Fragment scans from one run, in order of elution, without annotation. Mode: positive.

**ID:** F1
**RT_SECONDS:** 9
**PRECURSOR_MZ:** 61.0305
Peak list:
40.4975 (4); 43.0210 (100); 45.0004 (12); 61.0319 (14)

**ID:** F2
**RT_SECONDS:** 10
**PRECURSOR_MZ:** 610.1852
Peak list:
147.0643 (12); 221.0851 (26); 267.0012 (16); 281.0505 (39); 355.0670 (100)
371.0907 (5); 400.9853 (7); 610.1825 (92)

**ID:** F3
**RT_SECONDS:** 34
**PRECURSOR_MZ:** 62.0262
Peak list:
40.0198 (6); 40.9887 (17); 42.0363 (27); 49.9877 (100); 50.9898 (23)
60.5103 (4)

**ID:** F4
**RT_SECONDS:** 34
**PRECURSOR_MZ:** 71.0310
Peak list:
40.0211 (6); 40.9906 (38); 42.0362 (19); 46.5117 (4); 49.9898 (100)
50.9884 (8); 60.5120 (11)

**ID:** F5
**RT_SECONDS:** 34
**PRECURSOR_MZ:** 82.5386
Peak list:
40.9904 (16); 42.0378 (12); 43.0198 (4); 49.9898 (100); 50.9908 (10)
53.0213 (5); 67.0215 (8)

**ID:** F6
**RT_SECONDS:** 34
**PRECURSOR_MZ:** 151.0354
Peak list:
66.0203 (26); 68.9836 (100); 86.9920 (6); 110.0090 (17); 114.9897 (9)

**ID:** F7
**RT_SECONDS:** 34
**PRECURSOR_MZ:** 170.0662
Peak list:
66.0206 (11); 68.9839 (100); 69.9834 (3); 86.9928 (29); 110.0082 (16)
111.0115 (4); 129.0377 (4)

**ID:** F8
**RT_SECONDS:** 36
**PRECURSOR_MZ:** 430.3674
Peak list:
84.9604 (7); 96.9309 (5); 140.9189 (25); 170.9289 (22); 210.9039 (7)
214.9165 (100); 270.8749 (4); 344.8781 (35); 384.8525 (4)

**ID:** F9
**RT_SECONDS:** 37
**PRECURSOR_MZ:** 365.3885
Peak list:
84.9590 (16); 140.9139 (45); 158.9282 (7); 170.9293 (31); 186.9204 (7)
203.0512 (11); 214.9167 (100); 215.9208 (5); 344.8676 (6); 344.8885 (6)

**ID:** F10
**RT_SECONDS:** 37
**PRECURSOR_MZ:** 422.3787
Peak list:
84.9609 (13); 140.9169 (27); 158.9267 (5); 170.9274 (22); 198.9407 (5)
214.9166 (100); 328.9009 (8); 344.8765 (36)

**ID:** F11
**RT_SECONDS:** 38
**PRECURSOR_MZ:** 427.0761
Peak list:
98.9760 (31); 110.9737 (12); 124.9933 (7); 140.9844 (7); 143.0013 (11)
144.9820 (9); 158.9954 (26); 170.9973 (23); 182.9962 (49); 201.0079 (25)
231.0239 (9); 243.0175 (84); 261.0281 (100); 321.0486 (27); 381.0677 (73)
399.0772 (4); 427.0739 (79)

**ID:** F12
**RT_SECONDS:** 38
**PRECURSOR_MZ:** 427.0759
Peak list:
98.9759 (46); 110.9755 (8); 124.9900 (10); 140.9856 (13); 143.0004 (12)
144.9797 (5); 158.9965 (39); 170.9962 (28); 182.9966 (71); 194.9948 (6)
201.0067 (34); 219.0164 (4); 231.0174 (8); 243.0174 (97); 261.0276 (100)
321.0478 (30); 381.0706 (66); 427.0739 (62)

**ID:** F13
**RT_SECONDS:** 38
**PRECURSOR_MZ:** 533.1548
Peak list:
85.0290 (7); 127.0395 (4); 158.9967 (10); 170.9970 (5); 182.0337 (16)
182.9963 (5); 191.0387 (17); 200.0439 (6); 219.0181 (10); 243.0175 (11)
261.0282 (16); 272.0644 (23); 281.0702 (42); 321.0545 (5); 362.0965 (100)
381.0674 (31); 441.0889 (9); 533.1559 (7)

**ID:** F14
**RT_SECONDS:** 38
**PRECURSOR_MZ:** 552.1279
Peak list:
149.9905 (22); 161.0285 (5); 164.9966 (8); 170.9983 (5); 180.0009 (46)
201.0053 (17); 210.0125 (17); 219.0236 (6); 231.0128 (15); 240.0244 (24)
270.0321 (28); 291.0369 (34); 300.0371 (7); 321.0504 (12); 336.0589 (5)
381.0712 (65); 492.1049 (5); 552.1285 (100)

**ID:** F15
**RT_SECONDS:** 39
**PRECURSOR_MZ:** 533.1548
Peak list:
85.0291 (8); 127.0386 (5); 158.9962 (12); 170.9966 (7); 182.0329 (16)
191.0376 (18); 200.0438 (10); 201.0063 (5); 219.0176 (10); 243.0169 (9)
261.0280 (16); 272.0645 (23); 281.0700 (42); 321.0476 (5); 362.0953 (100)
381.0715 (29); 441.0884 (10); 533.1542 (7)

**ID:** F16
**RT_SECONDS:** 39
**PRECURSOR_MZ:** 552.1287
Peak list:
134.9858 (15); 149.9927 (20); 170.9958 (13); 180.0015 (71); 189.0030 (10)
201.0079 (27); 210.0113 (23); 210.0769 (13); 231.0186 (26); 240.0220 (43)
261.0266 (10); 270.0338 (28); 279.0403 (11); 291.0363 (51); 321.0515 (21)
381.0668 (91); 462.0934 (9); 552.1309 (100)

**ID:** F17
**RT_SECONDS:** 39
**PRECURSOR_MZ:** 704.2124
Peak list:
182.0347 (4); 191.0378 (5); 200.0445 (3); 263.0598 (3); 272.0649 (14)
281.0689 (29); 362.0952 (100); 381.0680 (10); 441.0958 (5); 533.1505 (43)
533.6511 (17)

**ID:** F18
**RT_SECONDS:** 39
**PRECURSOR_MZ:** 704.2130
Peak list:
182.0341 (3); 191.0376 (7); 200.0403 (4); 272.0639 (13); 281.0708 (25)
362.0964 (100); 381.0704 (8); 441.0915 (4); 533.1521 (47); 533.6526 (15)

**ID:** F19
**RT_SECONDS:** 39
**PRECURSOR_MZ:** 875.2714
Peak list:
272.0645 (3); 281.0686 (9); 362.0968 (100); 365.1028 (18); 533.1545 (92)
533.1941 (4); 533.6508 (23); 704.2099 (28)

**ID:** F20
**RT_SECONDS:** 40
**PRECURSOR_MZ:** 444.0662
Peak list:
98.9757 (37); 110.9755 (5); 124.9895 (4); 140.9859 (8); 143.0003 (6)
152.9848 (4); 158.9958 (46); 170.9965 (19); 182.9969 (37); 201.0060 (25)
219.0178 (4); 243.0178 (47); 261.0270 (62); 282.0141 (22); 321.0474 (16)
363.0965 (3); 381.0673 (25); 444.0628 (100)

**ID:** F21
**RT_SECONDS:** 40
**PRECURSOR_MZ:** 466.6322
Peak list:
73.0294 (4); 85.0279 (8); 97.0251 (3); 98.9760 (10); 170.9969 (4)
182.9963 (5); 185.0407 (4); 204.0097 (4); 206.0462 (6); 210.0771 (30)
211.0896 (4); 215.0490 (9); 248.0259 (100); 249.0270 (8); 291.0573 (6)
296.0748 (16); 308.0445 (18); 308.0611 (7)

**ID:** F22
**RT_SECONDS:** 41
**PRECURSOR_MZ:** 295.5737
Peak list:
43.0249 (4); 69.0342 (3); 73.0293 (6); 81.0328 (4); 88.0808 (5)
97.0295 (9); 98.9764 (17); 110.9747 (5); 140.9864 (3); 158.9985 (3)
170.9982 (4); 182.9964 (4); 203.9993 (10); 210.0818 (29); 248.0256 (100)

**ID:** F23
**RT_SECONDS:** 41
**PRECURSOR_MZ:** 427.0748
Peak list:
85.0329 (4); 98.9759 (42); 110.9763 (18); 110.9872 (6); 124.9852 (10)
140.9862 (10); 143.0038 (13); 144.9778 (5); 158.9966 (46); 170.9969 (37)
182.9982 (86); 201.0081 (39); 233.0682 (4); 243.0174 (97); 261.0323 (100)
321.0463 (28); 381.0721 (76); 399.0856 (11)

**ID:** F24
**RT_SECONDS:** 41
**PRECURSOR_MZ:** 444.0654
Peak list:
98.9759 (39); 110.9744 (9); 124.9911 (7); 140.9849 (7); 143.0027 (6)
158.9955 (49); 170.9966 (22); 182.9957 (45); 201.0047 (28); 231.0123 (4)
243.0163 (54); 261.0281 (62); 264.0055 (6); 282.0154 (31); 321.0511 (14)
381.0720 (34); 399.0926 (4); 444.0643 (100)

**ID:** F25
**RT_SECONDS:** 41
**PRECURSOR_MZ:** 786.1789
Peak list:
243.0166 (3); 261.0309 (10); 282.0178 (5); 321.0498 (3); 381.0689 (14)
441.0958 (4); 444.0653 (100); 723.1772 (21); 786.1771 (36)

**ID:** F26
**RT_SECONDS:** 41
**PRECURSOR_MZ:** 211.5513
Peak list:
41.0418 (6); 56.9673 (8); 61.0294 (5); 68.9656 (18); 69.0348 (9)
71.9523 (11); 73.0304 (10); 85.0273 (6); 91.0539 (5); 94.9793 (5)
97.0314 (11); 98.9747 (100); 110.9751 (42); 124.9909 (4); 158.9928 (23)
170.9977 (9); 182.9988 (10); 201.0003 (5)

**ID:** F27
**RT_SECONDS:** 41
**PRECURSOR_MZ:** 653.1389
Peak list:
210.0128 (6); 210.0785 (12); 210.0937 (4); 243.0213 (6); 248.0265 (39)
261.0285 (7); 308.0480 (27); 365.0940 (8); 368.0736 (6); 444.0706 (24)
549.0331 (7); 590.1403 (100); 653.1353 (49)

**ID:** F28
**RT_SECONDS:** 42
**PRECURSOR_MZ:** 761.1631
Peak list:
243.0165 (18); 261.0304 (26); 321.0334 (5); 365.1039 (100); 366.1183 (10)
381.0632 (58); 419.0378 (12); 419.0554 (18); 441.0880 (33); 441.1046 (5)
723.1593 (24); 723.1841 (75); 725.1670 (10); 725.1937 (10)

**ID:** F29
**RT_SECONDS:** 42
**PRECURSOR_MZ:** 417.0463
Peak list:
98.9755 (57); 110.9763 (4); 122.9740 (7); 124.9919 (7); 140.9890 (12)
143.0013 (20); 158.9968 (44); 170.9883 (8); 170.9930 (15); 179.9977 (11)
182.9963 (67); 201.0065 (46); 243.0140 (40); 243.0357 (3); 261.0233 (100)
321.0435 (26); 381.0675 (70); 417.0410 (21)

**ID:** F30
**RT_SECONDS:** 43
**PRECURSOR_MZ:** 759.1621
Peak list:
158.9933 (4); 163.0564 (9); 170.9964 (5); 201.0066 (7); 243.0155 (4)
243.0307 (7); 261.0275 (20); 321.0531 (12); 365.1001 (4); 365.1123 (4)
381.0703 (82); 417.0409 (89); 417.0750 (4); 441.0900 (66); 603.1434 (3)
723.1707 (100); 723.1979 (33); 759.1652 (55)

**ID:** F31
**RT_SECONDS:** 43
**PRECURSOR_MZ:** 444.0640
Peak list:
98.9760 (43); 110.9747 (8); 124.9903 (7); 140.9855 (14); 143.0002 (8)
152.9844 (6); 158.9958 (59); 170.9973 (20); 182.9967 (59); 201.0078 (20)
212.9957 (4); 243.0170 (47); 261.0287 (64); 264.0029 (6); 282.0127 (25)
321.0471 (15); 381.0739 (30); 444.0635 (100)

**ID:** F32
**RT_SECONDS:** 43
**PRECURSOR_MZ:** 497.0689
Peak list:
98.9753 (29); 110.9790 (8); 140.9788 (4); 158.9961 (17); 170.9919 (6)
182.9959 (37); 201.0072 (11); 243.0182 (42); 261.0329 (28); 282.0102 (14)
321.0528 (8); 381.0679 (20); 381.0865 (9); 417.0393 (14); 417.0542 (15)
444.0526 (100); 444.0752 (47)

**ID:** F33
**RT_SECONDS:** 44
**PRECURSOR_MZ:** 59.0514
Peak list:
41.0436 (11); 42.0127 (12); 43.0212 (100)

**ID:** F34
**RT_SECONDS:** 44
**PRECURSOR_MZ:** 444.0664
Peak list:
98.9759 (26); 110.9748 (4); 124.9911 (7); 140.9852 (5); 143.0030 (9)
158.9964 (28); 170.9985 (9); 182.9954 (26); 201.0044 (16); 221.9907 (2)
231.0154 (9); 243.0189 (33); 261.0270 (51); 263.9996 (5); 282.0125 (13)
321.0468 (4); 381.0735 (21); 444.0656 (100)

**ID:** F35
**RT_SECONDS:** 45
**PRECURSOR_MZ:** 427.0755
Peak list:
98.9757 (43); 124.9908 (6); 140.9835 (15); 142.9993 (15); 144.9819 (3)
158.9958 (45); 170.9929 (21); 171.0045 (3); 182.9985 (59); 201.0077 (32)
243.0179 (100); 261.0267 (100); 321.0518 (20); 381.0654 (20); 381.0838 (10)
427.0787 (42)

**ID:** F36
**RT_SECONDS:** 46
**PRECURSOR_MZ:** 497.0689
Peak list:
140.9885 (8); 158.9973 (7); 170.9879 (10); 183.0135 (4); 201.0048 (4)
243.0218 (54); 261.0248 (27); 321.0480 (12); 381.0612 (14); 381.0819 (15)
417.0416 (54); 444.0653 (100)

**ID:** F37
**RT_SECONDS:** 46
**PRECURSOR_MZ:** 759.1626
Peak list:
97.0318 (5); 127.0388 (6); 163.0616 (8); 243.0154 (17); 261.0316 (37)
289.0859 (6); 321.0635 (19); 365.0999 (11); 381.0686 (59); 417.0444 (64)
441.0920 (65); 723.1575 (60); 723.1870 (100); 723.2259 (19); 759.1636 (50)

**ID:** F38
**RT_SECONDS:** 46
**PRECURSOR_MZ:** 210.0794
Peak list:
41.0412 (3); 44.0517 (2); 59.0510 (6); 70.0653 (15); 72.0839 (2)
88.0779 (13); 98.0991 (4); 100.0770 (22); 123.0098 (22); 166.0520 (4)
210.0771 (100)

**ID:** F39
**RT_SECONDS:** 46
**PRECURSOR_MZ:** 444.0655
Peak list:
98.9753 (21); 110.9770 (5); 124.9883 (5); 140.9849 (6); 143.0022 (5)
158.9959 (26); 170.9958 (11); 182.9953 (22); 201.0048 (20); 219.0151 (6)
243.0172 (45); 261.0278 (38); 264.0051 (4); 282.0158 (18); 321.0490 (14)
381.0583 (11); 381.0753 (10); 444.0634 (100)

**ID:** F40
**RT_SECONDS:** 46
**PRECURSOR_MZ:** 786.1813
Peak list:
243.0274 (4); 261.0247 (11); 282.0172 (4); 321.0490 (4); 381.0726 (11)
441.0821 (8); 444.0651 (100); 723.1928 (11); 786.1740 (23)

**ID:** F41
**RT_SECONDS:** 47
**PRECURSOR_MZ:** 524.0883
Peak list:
98.9737 (5); 158.9990 (8); 182.9892 (5); 243.0153 (12); 261.0282 (27)
282.0123 (12); 321.0428 (3); 381.0668 (21); 444.0630 (100); 444.1041 (4)

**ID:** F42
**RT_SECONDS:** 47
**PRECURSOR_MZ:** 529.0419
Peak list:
113.0044 (19); 183.9553 (14); 187.0337 (5); 243.0189 (49); 243.9734 (22)
285.9805 (27); 365.0845 (20); 365.1028 (100); 466.0467 (60)

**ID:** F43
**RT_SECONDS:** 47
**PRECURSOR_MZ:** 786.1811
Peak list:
261.0296 (11); 381.0683 (15); 444.0667 (100); 723.1823 (10); 786.1776 (42)

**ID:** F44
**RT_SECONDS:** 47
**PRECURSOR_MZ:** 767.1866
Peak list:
85.0312 (5); 360.1390 (15); 365.1041 (100); 425.0552 (67); 596.1700 (51)
767.1832 (7)

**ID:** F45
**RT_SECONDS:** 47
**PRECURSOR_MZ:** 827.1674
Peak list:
360.1511 (17); 365.1041 (100); 366.1093 (38); 381.0741 (4); 444.0647 (14)
485.0454 (39); 485.0998 (20)

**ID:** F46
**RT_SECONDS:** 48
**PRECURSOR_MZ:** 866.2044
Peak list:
325.1155 (7); 365.1081 (8); 381.0701 (13); 444.0664 (100); 723.1734 (11)
786.1719 (77); 786.2386 (8)

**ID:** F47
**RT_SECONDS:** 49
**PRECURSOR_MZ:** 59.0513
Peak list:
41.0451 (9); 42.0131 (9); 42.0168 (5); 43.0204 (100); 44.0302 (6)
53.0034 (3); 59.0519 (20)

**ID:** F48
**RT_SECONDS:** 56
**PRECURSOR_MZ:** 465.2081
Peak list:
85.0265 (4); 98.0668 (3); 99.0466 (10); 116.0672 (16); 138.0564 (5)
176.0708 (11); 180.1026 (5); 205.0743 (4); 223.0674 (3); 232.0968 (6)
285.1389 (7); 303.1577 (84); 344.0042 (5); 465.2029 (100)

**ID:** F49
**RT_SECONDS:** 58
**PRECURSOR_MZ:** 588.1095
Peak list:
277.0199 (12); 359.0651 (5); 377.0894 (5); 495.0997 (54); 495.1215 (11)
525.1030 (100); 525.1187 (33)

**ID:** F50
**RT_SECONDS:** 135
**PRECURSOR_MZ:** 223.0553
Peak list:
84.9608 (11); 115.0041 (11); 118.9988 (9); 124.0215 (7); 136.0216 (73)
137.0321 (9); 138.0523 (9); 149.0237 (28); 150.0008 (15); 150.0392 (16)
162.9683 (11); 163.0292 (11); 164.0170 (9); 177.0472 (17); 191.0016 (44)
205.0431 (75); 207.0315 (100); 223.0531 (56)

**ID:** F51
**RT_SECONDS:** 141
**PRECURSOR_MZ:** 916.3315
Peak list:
159.0610 (5); 177.0767 (9); 209.1072 (2); 548.1927 (7); 916.3443 (100)

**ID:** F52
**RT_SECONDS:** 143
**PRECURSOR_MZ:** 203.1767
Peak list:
46.0678 (42); 68.9817 (6); 69.0021 (5); 70.9588 (8); 71.0564 (5)
71.9539 (9); 77.0408 (8); 84.9608 (41); 95.0847 (11); 101.9496 (100)
105.0730 (8); 111.9854 (5); 115.0562 (6); 138.9973 (7); 141.0911 (7)
142.9769 (6); 171.0208 (7); 185.0689 (8)

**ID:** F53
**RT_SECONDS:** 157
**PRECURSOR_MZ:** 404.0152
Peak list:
132.1017 (100); 171.1388 (3); 192.9624 (7); 261.0392 (3); 297.0854 (6)
306.0456 (5); 324.0575 (17); 404.0149 (33)

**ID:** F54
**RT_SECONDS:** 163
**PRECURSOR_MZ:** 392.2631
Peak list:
43.0209 (7); 57.0731 (2); 87.0449 (53); 127.0715 (4); 149.0236 (19)
150.0273 (21); 168.0404 (3); 375.0889 (3); 392.2655 (100)

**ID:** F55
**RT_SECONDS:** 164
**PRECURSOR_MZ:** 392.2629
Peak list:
43.0227 (5); 87.0444 (68); 95.0490 (3); 114.0930 (8); 121.0246 (5)
149.0231 (31); 150.0284 (10); 306.2233 (29); 330.0316 (3); 357.0673 (7)
392.2641 (100)

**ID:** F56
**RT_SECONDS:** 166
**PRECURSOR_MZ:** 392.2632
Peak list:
43.0225 (4); 71.0876 (3); 84.9590 (3); 87.0448 (62); 122.1030 (3)
149.0251 (25); 150.0259 (13); 167.0338 (2); 194.1036 (3); 197.0953 (2)
208.0647 (5); 210.0763 (5); 271.0009 (5); 306.2211 (7); 357.0996 (9)
392.2595 (100)

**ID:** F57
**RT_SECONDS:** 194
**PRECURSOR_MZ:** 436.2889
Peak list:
43.0196 (3); 46.0680 (3); 87.0443 (38); 149.0185 (5); 179.0393 (1)
182.0502 (2); 197.0965 (1); 350.2554 (13); 355.1713 (2); 419.1558 (3)
436.2875 (100)

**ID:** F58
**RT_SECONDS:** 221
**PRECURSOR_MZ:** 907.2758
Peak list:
107.0485 (5); 199.0744 (20); 347.0935 (26); 359.0941 (27); 451.1134 (10)
465.1314 (10); 613.1400 (81); 707.1799 (100); 801.2249 (67); 813.2039 (27)
813.2213 (80); 813.2546 (27); 907.2659 (99)

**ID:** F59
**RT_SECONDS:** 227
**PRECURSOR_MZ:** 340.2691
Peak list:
45.0361 (12); 46.0678 (89); 89.0603 (24); 101.0988 (13); 133.0898 (22)
145.1235 (22); 177.1036 (7); 177.1149 (13); 295.2070 (100); 340.2684 (87)

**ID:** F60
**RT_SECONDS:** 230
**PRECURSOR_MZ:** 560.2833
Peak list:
157.0956 (13); 169.1040 (13); 181.1039 (9); 183.1149 (27); 193.0991 (14)
197.1026 (14); 201.0915 (17); 211.1132 (37); 215.1099 (10); 229.1213 (100)
247.1398 (16); 261.1113 (30); 441.0121 (14); 489.1960 (11); 507.2335 (52)
525.2336 (31); 543.1790 (12); 543.2687 (21)

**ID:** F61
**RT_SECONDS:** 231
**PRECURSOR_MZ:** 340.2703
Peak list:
45.0368 (14); 46.0682 (100); 84.9603 (3); 87.0403 (3); 89.0615 (43)
91.0512 (17); 95.0471 (14); 99.0508 (21); 101.9528 (26); 109.0651 (15)
121.0621 (19); 133.0824 (18); 133.0919 (8); 141.0736 (25); 145.1248 (11)
287.1590 (6); 295.2072 (60); 340.2682 (32)

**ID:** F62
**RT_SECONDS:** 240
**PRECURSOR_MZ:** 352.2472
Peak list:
74.0978 (15); 84.9591 (4); 101.0591 (9); 161.0975 (6); 179.0374 (6)
272.0869 (7); 334.2368 (8); 352.2451 (100)

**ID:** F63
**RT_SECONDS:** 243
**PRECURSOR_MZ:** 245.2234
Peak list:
46.0671 (44); 55.9390 (10); 70.9601 (6); 72.9387 (69); 81.0684 (9)
87.0461 (11); 95.0878 (6); 102.9514 (6); 113.9641 (100); 115.0370 (20)
116.9617 (16); 128.9515 (27); 155.0062 (20); 159.0789 (10); 183.1366 (16)
185.9553 (13); 200.1590 (5)

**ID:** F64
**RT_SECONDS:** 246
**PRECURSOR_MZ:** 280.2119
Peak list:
46.0691 (19); 66.0417 (3); 80.0506 (8); 93.0350 (5); 94.0405 (6)
95.0871 (4); 118.9400 (3); 121.0268 (14); 122.0323 (9); 122.0396 (3)
149.0238 (83); 150.0268 (100)

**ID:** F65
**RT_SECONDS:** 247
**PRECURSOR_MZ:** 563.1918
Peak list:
173.0538 (15); 175.0784 (20); 231.0719 (6); 233.1226 (6); 249.0711 (18)
317.0804 (100); 319.0969 (20); 337.1248 (7); 364.1958 (21); 499.2196 (17)
528.2469 (34); 545.3631 (9); 546.2599 (35)

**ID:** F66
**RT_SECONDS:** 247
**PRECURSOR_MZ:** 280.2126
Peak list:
46.0678 (18); 80.0245 (7); 121.0300 (33); 149.0217 (42); 149.0332 (7)
150.0264 (100)

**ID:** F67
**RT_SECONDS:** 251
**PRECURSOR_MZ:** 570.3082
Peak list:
46.0672 (8); 81.0729 (4); 101.0549 (1); 101.0652 (10); 121.0684 (8)
161.0589 (4); 229.1173 (6); 292.1938 (5); 309.0867 (7); 324.1738 (15)
324.1997 (10); 363.1195 (11); 415.2377 (6); 517.2522 (3); 535.2457 (16)
552.2134 (7); 553.2345 (3); 570.3048 (100)

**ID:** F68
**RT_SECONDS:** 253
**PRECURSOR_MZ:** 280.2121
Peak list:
46.0695 (27); 57.0712 (4); 58.0756 (5); 65.0411 (12); 93.0351 (7)
121.0271 (12); 142.9714 (4); 149.0237 (80); 150.0260 (100)

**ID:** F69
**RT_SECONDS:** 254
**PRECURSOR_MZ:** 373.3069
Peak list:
46.0687 (15); 73.0490 (29); 77.0412 (16); 97.0619 (13); 107.0843 (9)
173.1277 (27); 175.1391 (6); 178.0625 (24); 252.9636 (14); 257.1944 (22)
267.0015 (7); 268.9955 (100); 275.1954 (37); 292.2277 (77); 293.2052 (8)
310.2364 (80); 343.0802 (29); 357.0917 (17)

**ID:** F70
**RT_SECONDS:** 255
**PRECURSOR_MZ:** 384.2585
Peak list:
45.0371 (21); 55.0563 (9); 59.0515 (18); 73.0303 (55); 89.0597 (100)
101.0950 (33); 107.0844 (16); 117.0892 (29); 133.0853 (44); 145.1221 (24)
173.0811 (25); 177.1092 (36); 189.1222 (9); 295.2137 (11); 338.1630 (12)
339.2327 (54); 339.2508 (20); 367.2813 (28)

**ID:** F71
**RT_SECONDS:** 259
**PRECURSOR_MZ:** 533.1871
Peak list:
124.0792 (31); 177.0590 (100); 251.1058 (15); 259.1598 (45); 369.1424 (18)
498.2652 (63); 533.1812 (65)

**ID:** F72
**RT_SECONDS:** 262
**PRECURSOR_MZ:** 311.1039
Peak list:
105.0689 (4); 167.0734 (4); 182.0759 (4); 194.0875 (4); 195.0695 (3)
205.0760 (20); 208.0651 (11); 221.0703 (76); 222.0776 (28); 223.0856 (10)
233.0719 (7); 236.0567 (9); 250.0723 (12); 251.0813 (6); 276.2022 (6)
279.0774 (100); 294.2113 (7); 311.1015 (34)

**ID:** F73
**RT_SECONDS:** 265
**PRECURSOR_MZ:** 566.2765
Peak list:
95.0505 (14); 327.1196 (80); 512.2695 (100)

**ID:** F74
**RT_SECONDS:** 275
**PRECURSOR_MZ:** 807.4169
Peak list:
131.0692 (100); 243.1225 (56); 261.1361 (31); 317.1625 (22); 355.1729 (32)
373.1880 (24); 382.1935 (26); 391.1920 (43); 464.7424 (37); 485.2248 (38)
503.2482 (45); 529.7679 (29); 727.3629 (21); 772.3668 (56); 772.8913 (29)
789.3267 (40); 789.8846 (21); 807.4083 (35)

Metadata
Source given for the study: unidentified soil organisms
Instrument: TripleTOF 5600
Material: soil
Method: positive mode, TripleTOF 5600
Title: Nitrogen deposition soil samples
Tags: untargeted soil metabolomics
Repository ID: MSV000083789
